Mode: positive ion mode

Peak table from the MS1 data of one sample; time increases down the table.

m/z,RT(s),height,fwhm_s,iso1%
580.567,846,2.2e1,4,-
558.481,846,1.2e1,4,-
243.890,847,3.4e1,5,-
567.593,847,1.2e1,5,-
534.466,847,1.7e1,4,-
465.403,847,1.3e1,3,-
101.074,848,4.0e1,13,-
143.962,848,8.4e1,12,-
140.996,849,5.2e1,3,-
496.477,849,2.7e1,6,-
522.536,849,1.4e1,6,-
572.522,849,1.0e1,8,-
751.536,850,1.8e1,4,-
454.420,851,1.7e1,4,-
101.012,851,8.9e0,6,-
147.952,851,7.1e0,6,-
113.016,852,4.3e1,3,-
142.992,852,1.9e1,3,-
482.450,852,1.7e1,6,-
200.980,852,5.7e0,5,-
566.534,852,2.5e1,3,-
733.454,853,6.8e1,7,-
490.435,853,2.2e1,6,-
101.510,853,1.3e1,5,-
466.391,853,1.3e1,5,-
112.519,854,5.5e1,19,-
711.469,854,3.6e1,8,-
101.070,854,4.8e1,4,-
241.883,854,4.1e1,12,-
142.987,854,2.4e1,4,-
616.410,854,2.3e1,4,-
139.992,855,7.0e1,11,-
440.408,855,1.8e1,4,-
484.477,855,1.6e1,3,-
633.417,856,2.8e1,4,-
536.493,856,2.0e1,5,-
365.230,856,5.1e0,4,-
101.073,856,5.5e1,12,-
145.958,857,3.7e1,7,-
634.422,857,2.1e1,6,-
